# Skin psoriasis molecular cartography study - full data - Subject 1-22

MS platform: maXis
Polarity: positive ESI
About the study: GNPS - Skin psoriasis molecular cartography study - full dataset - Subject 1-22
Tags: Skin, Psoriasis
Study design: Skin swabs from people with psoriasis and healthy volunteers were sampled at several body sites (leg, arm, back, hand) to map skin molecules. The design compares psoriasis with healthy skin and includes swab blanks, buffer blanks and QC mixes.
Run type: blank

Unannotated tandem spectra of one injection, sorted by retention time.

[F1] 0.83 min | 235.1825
mass:
86.100, 145.010, 177.050, 195.965, 218.046, 235.179
I:
16, 5, 9, 10, 7, 100

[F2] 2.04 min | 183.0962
mass:
105.064, 109.100, 141.957, 158.979, 165.095, 166.017, 183.098
I:
3, 10, 6, 7, 17, 8, 100

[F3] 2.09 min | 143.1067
mass:
107.084, 125.101, 143.109
I:
6, 43, 100

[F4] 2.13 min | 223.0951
mass:
107.048, 153.021, 166.096, 176.075, 223.096
I:
9, 15, 11, 13, 100

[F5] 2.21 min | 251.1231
mass:
108.083, 125.061, 169.064, 176.069, 176.087, 177.087, 187.071, 193.131, 194.979, 205.082, 205.139, 215.140, 247.012, 251.122
I:
10, 9, 5, 7, 4, 5, 11, 9, 5, 6, 7, 9, 7, 100

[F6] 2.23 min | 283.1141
mass:
110.063, 121.025, 163.061, 175.110, 179.043, 180.111, 183.102, 225.042, 225.093, 237.039, 247.131, 264.024, 265.142, 266.147, 268.087, 281.139, 283.114
I:
12, 8, 8, 3, 13, 10, 9, 9, 6, 6, 7, 7, 9, 8, 9, 7, 100

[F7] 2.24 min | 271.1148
mass:
99.043, 135.042, 143.102, 181.046, 195.096, 207.104, 207.205, 210.069, 229.156, 230.127, 237.107, 243.048, 245.094, 252.127, 255.120, 261.063, 269.147, 271.115
I:
11, 9, 10, 5, 6, 9, 6, 7, 6, 5, 5, 7, 11, 6, 7, 5, 6, 100

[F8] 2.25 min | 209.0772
mass:
162.087, 167.148, 175.090, 185.966, 191.100, 209.080
I:
14, 15, 15, 12, 14, 100

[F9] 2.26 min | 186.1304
mass:
97.068, 99.062, 117.934, 121.072, 127.095, 141.091, 145.105, 151.111, 158.155, 163.113, 163.203, 164.114, 165.122, 169.089, 181.124, 186.129
I:
9, 10, 5, 7, 8, 10, 20, 9, 8, 100, 8, 19, 9, 13, 39, 96

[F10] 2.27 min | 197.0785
mass:
133.029, 153.092, 161.131, 169.127, 178.053, 179.066, 179.083, 179.110, 197.075
I:
24, 23, 15, 23, 27, 21, 12, 18, 100

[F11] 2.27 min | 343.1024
mass:
135.048, 137.059, 140.046, 157.064, 168.068, 181.047, 195.030, 200.062, 237.096, 266.078, 279.204, 285.116, 297.118, 323.106, 324.222, 327.159, 341.144, 343.104
I:
13, 32, 12, 15, 18, 100, 13, 18, 26, 13, 12, 13, 14, 13, 13, 15, 19, 23

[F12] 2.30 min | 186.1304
mass:
93.034, 95.085, 97.062, 98.066, 108.089, 113.103, 139.078, 139.111, 145.104, 149.092, 157.046, 163.115, 164.118, 167.117, 181.123, 186.130
I:
6, 9, 4, 9, 9, 6, 7, 12, 26, 8, 6, 100, 3, 11, 25, 48

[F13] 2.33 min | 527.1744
mass:
125.058, 145.046, 151.117, 181.047, 182.049, 185.080, 186.085, 239.092, 254.038, 267.159, 268.153, 275.091, 307.095, 309.074, 343.104, 509.327, 524.281, 525.261
I:
8, 9, 10, 100, 14, 31, 6, 9, 7, 17, 7, 7, 8, 6, 17, 8, 8, 12

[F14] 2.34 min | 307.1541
mass:
109.100, 117.090, 118.032, 121.014, 156.999, 161.100, 171.103, 175.132, 178.064, 181.120, 220.141, 227.133, 239.113, 253.180, 263.095, 289.195, 305.139, 307.153
I:
6, 8, 6, 7, 6, 10, 7, 6, 7, 7, 8, 6, 8, 6, 7, 7, 7, 100

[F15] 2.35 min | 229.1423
mass:
97.024, 107.049, 148.122, 170.104, 189.115, 194.083, 204.016, 211.143, 213.103, 229.141
I:
13, 10, 20, 13, 14, 13, 12, 12, 15, 100

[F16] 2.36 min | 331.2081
mass:
139.077, 155.067, 157.092, 167.065, 171.017, 179.076, 181.054, 196.065, 198.071, 213.110, 223.121, 238.053, 271.085, 288.128, 295.156, 297.151, 313.145, 331.211
I:
12, 13, 14, 14, 11, 13, 14, 13, 13, 12, 11, 12, 13, 15, 11, 14, 30, 100

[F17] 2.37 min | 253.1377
mass:
85.068, 92.060, 95.046, 123.079, 124.043, 137.094, 182.059, 209.042, 217.080, 217.153, 221.048, 235.093, 235.189
I:
73, 100, 60, 80, 63, 63, 62, 37, 57, 56, 76, 41, 61

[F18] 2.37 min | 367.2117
mass:
95.045, 106.034, 165.090, 181.087, 208.066, 209.049, 219.064, 237.082, 241.059, 257.078, 267.109, 275.203, 330.201, 349.202, 365.150, 365.196, 365.235, 367.210
I:
14, 14, 14, 16, 13, 13, 15, 12, 13, 15, 17, 16, 13, 26, 21, 12, 16, 100

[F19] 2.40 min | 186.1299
mass:
84.095, 89.038, 107.052, 115.060, 121.071, 127.094, 133.072, 133.110, 145.104, 159.117, 163.114, 164.119, 169.123, 172.895, 181.128, 186.130
I:
5, 2, 5, 2, 5, 6, 4, 5, 15, 3, 100, 7, 2, 3, 9, 32

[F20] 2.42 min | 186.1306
mass:
79.025, 89.041, 93.042, 99.057, 117.072, 127.095, 128.094, 145.104, 146.108, 147.089, 163.114, 164.115, 167.102, 181.123, 182.128, 186.130
I:
3, 2, 2, 5, 2, 11, 2, 17, 5, 2, 100, 10, 2, 30, 5, 58

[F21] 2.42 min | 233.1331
mass:
96.088, 107.088, 143.064, 155.083, 190.078, 191.081, 191.094, 197.101, 204.093, 205.082, 215.129, 218.113, 233.133
I:
8, 9, 6, 4, 8, 6, 9, 6, 12, 10, 10, 8, 100

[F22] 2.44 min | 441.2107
mass:
145.099, 167.111, 183.102, 189.110, 191.069, 201.156, 208.141, 239.119, 263.149, 268.120, 305.141, 338.335, 371.213, 404.232, 421.235, 439.265, 439.306, 441.206
I:
11, 11, 11, 8, 8, 9, 9, 10, 9, 8, 9, 10, 11, 10, 16, 11, 14, 100

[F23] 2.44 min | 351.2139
mass:
99.047, 109.028, 191.066, 195.105, 209.122, 218.087, 233.080, 253.140, 263.247, 267.168, 274.182, 287.034, 305.176, 331.281, 343.118, 349.198, 349.251, 351.214
I:
6, 5, 5, 6, 5, 5, 5, 5, 6, 7, 6, 4, 5, 6, 5, 12, 6, 100

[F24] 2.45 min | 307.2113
mass:
97.030, 99.042, 150.017, 155.013, 171.009, 173.110, 189.106, 196.103, 203.119, 213.089, 217.049, 223.116, 227.121, 239.116, 273.176, 291.160, 305.136, 307.209
I:
8, 9, 7, 5, 16, 6, 6, 6, 5, 8, 5, 17, 11, 13, 9, 6, 5, 100

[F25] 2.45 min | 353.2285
mass:
109.110, 110.095, 153.089, 175.110, 204.132, 207.854, 223.095, 223.162, 241.164, 246.053, 281.046, 331.289, 334.237, 335.235, 337.193, 346.187, 351.212, 353.228
I:
6, 7, 8, 4, 4, 5, 5, 5, 5, 7, 4, 4, 4, 6, 4, 6, 72, 100

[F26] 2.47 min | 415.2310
mass:
107.089, 109.069, 125.103, 135.078, 155.105, 189.113, 194.128, 223.126, 234.085, 241.142, 285.124, 310.289, 313.298, 349.207, 359.197, 395.202, 413.224, 415.231
I:
19, 15, 14, 15, 16, 16, 14, 14, 14, 14, 14, 15, 13, 15, 14, 16, 24, 100

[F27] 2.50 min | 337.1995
mass:
97.100, 134.103, 189.094, 195.099, 195.134, 197.116, 215.145, 245.178, 248.129, 252.154, 277.183, 279.166, 291.115, 319.158, 321.236, 335.185, 335.289, 337.200
I:
9, 8, 7, 7, 8, 8, 8, 8, 10, 8, 8, 8, 9, 9, 9, 24, 9, 100

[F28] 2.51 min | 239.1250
mass:
105.029, 113.094, 143.106, 163.079, 165.092, 167.083, 172.091, 221.118, 239.123
I:
2, 7, 6, 19, 8, 4, 6, 6, 100

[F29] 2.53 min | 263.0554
mass:
123.047, 131.032, 171.101, 179.101, 192.074, 207.031, 212.063, 218.161, 223.063, 223.105, 224.060, 225.039, 226.043, 227.125, 246.148, 247.138, 261.151, 263.058
I:
4, 9, 9, 10, 12, 10, 11, 6, 100, 2, 4, 56, 4, 15, 7, 15, 9, 96

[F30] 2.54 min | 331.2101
mass:
81.070, 97.105, 125.095, 127.029, 135.081, 149.057, 163.087, 171.103, 174.097, 189.115, 199.098, 219.107, 242.155, 267.231, 277.212, 289.157, 313.204, 314.221
I:
14, 22, 32, 16, 22, 19, 26, 60, 18, 75, 18, 23, 19, 15, 14, 16, 100, 20

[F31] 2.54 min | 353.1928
mass:
97.105, 107.085, 149.097, 167.097, 243.175, 253.152, 261.175, 277.187, 289.144, 291.199, 297.210, 298.231, 322.071, 331.309, 337.154, 337.222, 351.215, 353.196
I:
9, 8, 8, 9, 8, 9, 8, 6, 7, 6, 6, 7, 8, 10, 8, 7, 24, 100

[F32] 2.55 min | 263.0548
mass:
135.117, 191.008, 198.100, 203.102, 205.162, 223.093, 225.044, 229.152, 263.055
I:
17, 23, 13, 16, 19, 11, 18, 17, 100

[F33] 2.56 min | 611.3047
mass:
132.091, 191.071, 211.095, 230.134, 293.145, 307.194, 317.227, 329.158, 336.166, 379.214, 399.202, 423.199, 437.219, 523.052, 561.347, 608.352, 609.321, 611.303
I:
7, 9, 8, 7, 8, 7, 9, 10, 9, 10, 8, 13, 9, 9, 8, 9, 21, 100

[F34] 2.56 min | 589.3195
mass:
173.097, 184.081, 213.060, 227.130, 245.134, 255.006, 293.209, 305.152, 309.173, 383.206, 388.209, 397.233, 401.217, 553.315, 556.319, 571.313, 572.310, 587.293
I:
35, 26, 26, 100, 28, 24, 30, 31, 24, 33, 32, 31, 93, 53, 28, 64, 51, 50

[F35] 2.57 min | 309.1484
mass:
99.039, 137.063, 143.092, 147.044, 162.071, 175.101, 185.097, 186.095, 189.112, 235.075, 237.108, 256.102, 275.195, 289.181, 291.194, 292.257, 293.211, 309.145
I:
5, 7, 6, 4, 5, 7, 8, 6, 10, 21, 5, 7, 22, 5, 9, 4, 18, 100

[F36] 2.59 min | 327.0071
mass:
81.073, 98.984, 113.062, 174.991, 175.996, 176.990, 193.001, 251.000, 252.003, 252.998, 309.208, 325.202, 327.005
I:
2, 100, 2, 87, 5, 12, 3, 65, 3, 19, 3, 2, 12

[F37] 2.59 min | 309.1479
mass:
83.082, 107.051, 115.077, 117.072, 159.111, 171.009, 181.126, 197.097, 203.143, 209.118, 237.115, 255.122, 256.181, 273.162, 277.131, 286.054, 290.172, 307.189
I:
37, 37, 30, 34, 30, 49, 33, 29, 26, 80, 25, 43, 27, 31, 25, 30, 30, 100

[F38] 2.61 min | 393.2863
mass:
125.092, 196.069, 259.162, 275.179, 292.208, 293.180, 295.206, 302.186, 321.224, 331.004, 351.003, 358.249, 376.258, 376.340, 377.262, 378.278, 391.205, 393.288
I:
4, 3, 3, 6, 5, 7, 4, 10, 3, 5, 4, 4, 100, 3, 24, 3, 6, 5

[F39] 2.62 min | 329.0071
mass:
98.984, 109.064, 121.104, 174.991, 175.989, 176.990, 195.135, 210.114, 231.079, 250.997, 252.997, 253.995, 269.114, 288.159, 311.221, 313.149, 327.048, 327.203
I:
100, 17, 16, 84, 12, 46, 28, 15, 12, 16, 53, 15, 14, 12, 13, 17, 12, 12

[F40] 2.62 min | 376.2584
mass:
95.083, 118.049, 173.135, 201.150, 207.160, 215.143, 220.116, 286.011, 292.198, 293.194, 315.194, 317.213, 319.004, 324.224, 329.128, 357.054, 357.222, 376.257
I:
8, 10, 8, 9, 9, 6, 6, 6, 12, 9, 10, 6, 11, 10, 7, 6, 6, 100

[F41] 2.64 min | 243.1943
mass:
85.062, 151.158, 179.182, 225.179, 241.157, 243.196
I:
19, 22, 16, 11, 9, 100

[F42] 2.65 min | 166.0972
mass:
124.089, 166.099
I:
11, 100

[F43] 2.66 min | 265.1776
mass:
137.127, 165.097, 181.084, 204.093, 247.122, 247.163, 263.204, 265.177
I:
10, 8, 7, 15, 9, 13, 16, 100

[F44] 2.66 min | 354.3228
mass:
99.063, 125.077, 131.088, 135.090, 147.086, 163.111, 179.060, 179.103, 181.132, 189.168, 296.289, 303.190, 313.279, 319.233, 331.299, 332.309, 333.308, 339.260
I:
21, 17, 14, 15, 22, 19, 17, 20, 16, 15, 13, 15, 14, 24, 100, 29, 15, 19

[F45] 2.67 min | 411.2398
mass:
108.044, 119.079, 127.112, 133.061, 143.108, 149.134, 165.087, 168.096, 171.057, 183.100, 185.117, 251.169, 255.141, 285.071, 310.276, 392.232, 395.277, 411.238
I:
13, 16, 13, 25, 13, 11, 16, 14, 12, 14, 14, 11, 23, 12, 11, 17, 11, 100

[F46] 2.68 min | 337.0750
mass:
107.084, 172.118, 176.138, 179.106, 211.065, 221.081, 223.059, 225.040, 256.165, 297.078, 299.211, 301.189, 319.244, 335.186, 335.214, 335.258, 335.313, 337.075
I:
10, 10, 7, 9, 13, 7, 8, 10, 7, 7, 11, 10, 7, 10, 21, 14, 7, 100

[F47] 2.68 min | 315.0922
mass:
167.143, 192.003, 207.036, 223.063, 224.063, 225.042, 226.041, 227.020, 227.042, 232.281, 263.229, 281.054, 283.032, 297.082, 299.061, 299.252, 300.060, 301.074
I:
6, 4, 17, 100, 27, 65, 4, 4, 7, 4, 6, 13, 7, 11, 42, 5, 6, 5

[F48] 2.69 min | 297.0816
mass:
93.070, 109.095, 165.086, 167.113, 185.130, 199.078, 217.198, 248.994, 262.225, 265.021, 267.002, 267.999, 281.051, 283.031, 284.031, 294.214, 295.214, 297.083
I:
16, 15, 18, 23, 20, 15, 35, 43, 22, 51, 100, 36, 55, 76, 27, 16, 26, 74

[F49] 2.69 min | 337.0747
mass:
176.150, 180.109, 181.090, 188.066, 195.178, 219.137, 227.038, 230.071, 243.108, 261.179, 263.122, 273.216, 283.019, 292.214, 303.230, 317.221, 335.217, 337.075
I:
5, 8, 4, 5, 6, 7, 7, 6, 9, 4, 5, 3, 6, 5, 6, 4, 16, 100

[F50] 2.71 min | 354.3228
mass:
95.087, 99.061, 113.078, 131.091, 167.067, 181.086, 263.237, 291.201, 311.280, 313.283, 315.292, 317.185, 331.305, 332.297, 332.329, 333.298, 337.278, 349.323
I:
12, 13, 12, 19, 14, 12, 10, 13, 10, 10, 10, 11, 100, 31, 12, 19, 10, 12

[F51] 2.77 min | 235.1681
mass:
86.093, 179.106
I:
100, 98

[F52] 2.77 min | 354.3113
mass:
117.073, 131.091, 145.098, 148.088, 167.108, 189.109, 189.165, 215.182, 248.993, 251.269, 265.184, 277.224, 279.152, 331.302, 332.315, 333.302, 336.283, 349.319
I:
10, 19, 16, 14, 12, 12, 10, 12, 13, 11, 14, 16, 14, 100, 23, 19, 13, 17

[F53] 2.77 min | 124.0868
mass:
81.066, 124.086
I:
9, 100

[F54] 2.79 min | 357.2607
mass:
94.037, 100.064, 147.083, 167.112, 203.177, 226.102, 235.134, 240.280, 253.257, 279.235, 295.182, 316.219, 321.278, 332.305, 333.300, 355.196, 355.315, 357.258
I:
9, 6, 6, 7, 7, 6, 6, 8, 12, 7, 10, 6, 7, 14, 7, 10, 40, 100

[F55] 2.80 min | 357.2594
mass:
171.005, 180.146, 194.981, 197.204, 211.038, 267.266, 268.300, 276.231, 283.254, 297.233, 321.229, 324.346, 332.291, 340.356, 355.234, 355.316
I:
47, 35, 27, 19, 16, 59, 65, 45, 33, 35, 26, 18, 100, 34, 27, 42

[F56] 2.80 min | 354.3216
mass:
90.037, 95.018, 99.065, 105.031, 111.082, 111.113, 113.077, 159.118, 223.158, 231.215, 313.186, 313.292, 314.287, 323.213, 331.299, 332.303, 335.284, 354.321
I:
14, 20, 10, 10, 13, 18, 12, 12, 10, 16, 12, 40, 14, 9, 100, 9, 9, 87

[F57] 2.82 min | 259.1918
mass:
101.060, 102.060, 111.042, 111.082, 129.059, 147.065, 167.066, 177.126, 185.117, 186.117, 225.141, 230.191
I:
13, 23, 62, 3, 17, 16, 17, 14, 100, 18, 15, 9

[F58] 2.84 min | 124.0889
mass:
123.098, 123.467, 123.517, 124.035, 124.086, 124.398
I:
10, 3, 2, 7, 100, 2

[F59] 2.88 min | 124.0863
mass:
123.085, 124.034, 124.086
I:
4, 4, 100

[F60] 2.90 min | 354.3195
mass:
97.031, 99.080, 118.030, 123.116, 132.093, 174.124, 181.118, 281.219, 297.191, 313.294, 314.292, 331.303, 332.302, 333.310, 335.289, 349.310, 350.323, 354.317
I:
4, 5, 4, 4, 5, 4, 5, 4, 5, 4, 5, 100, 20, 5, 5, 9, 8, 83

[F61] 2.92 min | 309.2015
mass:
95.083, 97.099, 123.114, 127.107, 133.105, 163.156, 197.138, 223.124, 254.209, 257.168, 262.140, 263.156, 266.127, 273.050, 291.045, 291.196, 291.267, 294.251
I:
100, 53, 85, 22, 86, 95, 61, 63, 61, 39, 34, 85, 56, 25, 38, 43, 69, 23

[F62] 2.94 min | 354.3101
mass:
89.048, 99.063, 125.039, 131.094, 179.114, 179.151, 197.173, 224.201, 253.287, 267.249, 275.246, 285.000, 313.291, 314.300, 331.303, 332.299, 349.309, 352.270
I:
5, 8, 6, 13, 5, 5, 5, 6, 6, 8, 7, 8, 17, 5, 100, 12, 10, 7

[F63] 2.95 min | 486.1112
mass:
141.088, 223.061, 225.056, 227.046, 267.995, 269.024, 279.161, 291.203, 295.231, 300.084, 313.279, 323.251, 375.087, 385.158, 432.087, 467.317, 484.372, 486.111
I:
9, 11, 9, 9, 7, 7, 9, 7, 9, 8, 10, 9, 9, 9, 7, 8, 19, 100

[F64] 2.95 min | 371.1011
mass:
113.060, 165.090, 209.154, 237.204, 250.181, 266.996, 268.000, 283.033, 285.006, 287.011, 299.067, 303.013, 304.043, 326.145, 355.073, 356.075, 369.263, 371.105
I:
22, 23, 15, 17, 12, 33, 22, 13, 50, 20, 19, 24, 17, 15, 100, 42, 14, 23

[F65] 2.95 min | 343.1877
mass:
97.098, 149.137, 161.135, 187.133, 193.197, 199.070, 241.221, 301.141, 324.260, 325.295, 325.382, 327.756, 341.268, 343.188
I:
16, 12, 11, 15, 20, 13, 10, 13, 8, 3, 4, 5, 39, 100

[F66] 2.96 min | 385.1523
mass:
117.091, 132.050, 132.101, 201.170, 273.027, 274.044, 274.123, 275.281, 343.181, 345.287, 365.360, 383.313, 385.157
I:
14, 15, 15, 15, 100, 6, 3, 16, 8, 6, 12, 9, 54

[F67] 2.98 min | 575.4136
mass:
101.060, 103.050, 195.140, 201.144, 241.133, 246.116, 255.112, 291.219, 313.135, 327.122, 375.316, 377.271, 381.220, 389.183, 503.310, 539.374, 573.380, 575.410
I:
11, 8, 6, 7, 8, 9, 7, 7, 9, 8, 7, 8, 8, 7, 8, 7, 6, 100

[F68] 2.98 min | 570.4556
mass:
123.082, 177.111, 178.112, 221.117, 221.143, 232.127, 239.175, 241.156, 245.118, 251.193, 273.170, 283.179, 285.178, 364.201, 371.239, 381.287, 385.312, 567.388
I:
34, 100, 40, 27, 27, 28, 27, 30, 27, 26, 33, 52, 28, 36, 73, 29, 54, 27

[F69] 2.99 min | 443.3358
mass:
103.052, 157.123, 163.153, 181.078, 191.103, 191.178, 203.179, 213.121, 215.137, 241.186, 245.231, 247.244, 397.339, 423.358, 424.325, 424.368, 441.212, 443.332
I:
4, 5, 4, 7, 7, 5, 4, 6, 5, 5, 4, 5, 4, 4, 6, 6, 5, 100

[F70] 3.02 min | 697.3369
mass:
239.044, 337.023, 338.020, 393.084, 394.079, 413.056, 469.117, 525.177, 526.183, 581.243, 582.246, 637.304, 638.305, 639.305, 640.296, 659.282, 660.292, 695.450
I:
7, 38, 4, 23, 3, 3, 3, 21, 8, 56, 16, 100, 33, 7, 3, 66, 16, 4

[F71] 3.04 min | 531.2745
mass:
119.083, 120.081, 135.081, 167.070, 171.096, 196.072, 204.095, 204.151, 217.116, 237.164, 256.155, 319.223, 321.249, 325.255, 363.178, 367.322, 399.243, 511.414
I:
100, 18, 21, 18, 14, 18, 16, 16, 31, 13, 15, 21, 19, 19, 19, 13, 15, 20

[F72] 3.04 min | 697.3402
mass:
163.110, 165.114, 251.093, 293.211, 337.023, 393.083, 394.086, 397.296, 503.305, 525.185, 526.189, 581.238, 637.299, 638.303, 659.283, 660.289, 694.452, 697.332
I:
10, 13, 11, 14, 21, 42, 14, 17, 11, 11, 15, 50, 100, 40, 75, 40, 11, 13

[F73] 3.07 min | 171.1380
mass:
93.059, 130.067, 171.139
I:
8, 10, 100

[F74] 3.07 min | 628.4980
mass:
126.100, 133.090, 169.099, 171.014, 179.112, 181.084, 253.144, 267.118, 281.230, 285.273, 300.236, 313.196, 331.196, 455.281, 567.436, 611.453, 626.578, 628.501
I:
11, 31, 13, 17, 11, 11, 16, 12, 16, 11, 11, 14, 16, 11, 11, 27, 13, 100
